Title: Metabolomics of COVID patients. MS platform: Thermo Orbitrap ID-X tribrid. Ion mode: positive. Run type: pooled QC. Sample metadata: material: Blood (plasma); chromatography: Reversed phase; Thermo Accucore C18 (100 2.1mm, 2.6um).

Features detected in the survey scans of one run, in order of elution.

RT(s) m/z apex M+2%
144 175.0866 2.6e5 -
145 203.0816 1.5e6 4
145 203.1391 2.0e5 -
145 88.9528 1.9e5 -
146 153.0407 1.7e6 -
146 72.0810 8.3e5 -
146 194.1175 1.8e5 -
146 156.0404 1.6e5 -
146 332.5621 1.6e5 -
146 98.9844 1.4e6 -
147 293.0878 7.3e5 -
147 172.1445 3.8e5 -
147 307.1137 9.8e5 -
147 143.0816 5.6e5 -
147 112.0507 4.5e5 -
147 145.0318 3.7e5 -
147 261.1445 2.9e5 -
147 189.1234 2.3e5 -
147 181.0356 1.8e5 -
148 86.0966 1.6e6 -
148 199.0462 5.8e5 -
148 303.1122 2.7e5 -
148 258.1085 1.6e5 -
149 79.0214 9.1e5 -
149 174.1237 4.3e5 -
149 235.0989 4.2e5 -
149 185.0921 3.2e5 -
149 203.0928 2.4e5 -
149 99.0079 1.7e5 -
149 242.0942 6.5e5 29
149 144.0656 3.2e5 -
150 462.1757 6.2e5 -
150 235.0853 3.5e5 -
150 214.0823 2.8e5 -
150 205.0529 2.1e5 -
150 118.0500 1.7e5 -
150 102.0551 1.4e6 -
150 98.9844 1.4e6 -
150 288.0042 7.9e5 -
150 235.0987 4.6e5 -
150 170.0653 3.2e5 -
150 190.0710 2.2e5 -
150 397.1064 2.2e5 -
150 385.1288 2.0e5 -
151 193.0680 6.3e5 -
151 344.3424 2.5e5 -
151 187.0714 1.6e6 -
151 116.0707 9.6e5 -
152 260.1492 8.3e5 -
152 88.0759 3.9e5 -
152 277.1759 2.4e5 -
152 192.9641 1.5e5 -
153 146.0812 8.9e5 -
153 203.0485 5.4e5 -
153 168.0631 5.1e5 -
153 235.1017 1.9e5 -
153 146.0271 1.6e5 -
153 86.0966 1.2e6 -
153 293.0903 7.0e5 -
153 129.0659 6.2e5 -
153 349.0543 2.9e5 -
154 175.0313 8.0e5 -
154 300.1079 2.4e5 -
154 189.1234 2.2e5 -
154 136.9542 1.8e5 -
154 188.1281 1.7e5 -
155 326.1269 2.8e5 -
157 244.0141 4.5e5 -
157 229.6397 8.1e5 -
157 102.9704 5.0e5 -
157 169.0472 1.6e5 -
157 206.1175 1.5e5 -
158 84.0446 8.2e5 -
158 164.0740 4.2e5 -
158 215.1754 1.8e5 -
158 147.0474 1.6e5 -
159 166.0261 1.2e6 -
161 99.0443 8.8e5 -
161 230.1387 3.7e5 -
161 233.1265 2.2e5 -
161 158.0964 1.6e5 -
161 99.0079 1.5e5 -
161 132.1020 1.2e6 -
161 116.9860 1.1e6 -
161 286.1287 6.8e5 -
161 233.1133 2.2e5 -
161 580.0945 1.5e5 -
162 290.1349 5.0e5 -
162 187.0278 2.3e5 -
162 102.0551 1.6e6 -
162 293.0882 7.5e5 -
162 251.1060 6.7e5 -
162 234.0797 2.0e5 -
162 268.1041 1.8e5 -
162 447.9723 1.7e5 -
162 188.0747 1.7e5 -
162 114.0915 1.5e5 -
163 226.0935 7.6e5 -
163 347.0126 5.1e5 -
163 130.1591 2.0e5 -
163 152.0567 1.8e5 -
163 293.1138 1.7e5 -
164 84.0446 7.9e5 -
164 293.1076 7.5e5 -
164 271.0926 5.7e5 -
164 144.0656 4.5e5 -
164 189.0434 3.0e5 -
164 155.0815 3.7e5 -
164 293.1189 1.4e5 -
165 160.0758 1.6e6 -
165 98.9844 1.3e6 -
165 79.0215 8.5e5 -
165 177.1021 2.1e5 -
165 343.3390 9.6e5 -
165 217.1183 1.8e5 -
165 101.0599 1.5e5 -
166 160.0605 1.2e6 -
166 190.1438 2.8e5 -
166 262.0381 5.7e5 -
166 218.1388 1.7e5 -
167 154.0499 1.9e6 -
167 131.0856 2.2e5 -
167 188.1281 1.9e5 -
167 244.0639 1.7e5 -
167 101.0086 1.7e5 -
168 187.0578 3.4e5 -
168 136.0394 3.3e5 -
168 168.0655 2.2e5 -
169 245.1496 4.0e5 -
169 101.0599 4.0e5 -
169 288.1444 2.6e5 -
169 357.0082 1.8e5 -
169 151.0965 1.0e6 -
169 235.0493 6.6e5 -
169 220.0210 4.4e5 -
169 89.0599 2.8e5 -
169 182.0812 2.6e5 -
169 462.1758 2.6e5 -
169 136.9542 2.1e5 -
169 189.0523 2.0e5 -
169 175.0479 1.9e5 -
169 162.0584 1.8e5 -
169 152.0706 1.6e5 -
170 94.0653 1.1e6 -
170 206.0850 1.7e5 -
170 237.0182 1.6e5 -
170 115.0391 1.5e5 -
172 136.0758 1.5e6 -
172 116.9861 1.3e6 -
172 120.0445 4.0e5 -
172 174.0550 3.0e5 -
172 118.0653 2.3e5 -
172 150.0550 2.2e5 -
172 210.0892 1.7e5 -
172 164.0707 1.5e5 -
172 224.1282 8.8e5 -
172 146.0601 6.8e5 -
172 235.0855 5.0e5 -
172 163.0866 4.6e5 -
172 131.9615 2.6e5 -
173 166.0261 1.1e6 -
173 293.0887 7.9e5 -
173 293.1079 7.3e5 -
173 145.0496 5.9e5 -
173 180.1019 2.3e5 -
173 416.1105 1.7e5 -
174 102.1279 1.5e6 -
174 160.0605 1.2e6 -
174 331.0450 8.5e5 -
174 276.1443 6.9e5 -
174 294.1547 5.9e5 -
174 98.0603 2.2e5 -
174 104.9483 1.7e5 -
174 184.0605 9.1e5 -
174 118.0864 6.0e5 -
174 219.1340 4.5e5 -
174 371.1447 1.8e5 -
174 106.9639 1.6e5 -
175 257.1132 1.7e6 -
175 102.0551 1.5e6 -
175 195.0652 8.5e5 -
175 160.0969 3.0e5 -
175 119.0816 2.3e5 -
176 84.0446 6.8e5 -
176 102.9705 5.0e5 -
176 189.0434 1.2e6 -
176 217.0820 1.1e6 -
177 235.0977 5.2e5 -
177 88.0759 4.9e5 -
177 123.0554 4.5e5 -
177 307.1065 2.2e5 -
177 127.0730 2.1e5 -
177 138.0429 1.9e5 -
177 144.0404 1.8e5 -
177 182.0812 1.7e5 -
177 220.9956 2.6e5 -
177 87.0807 2.1e5 -
177 221.0333 1.9e5 -
177 83.0494 1.5e5 -
178 141.0523 1.2e6 -
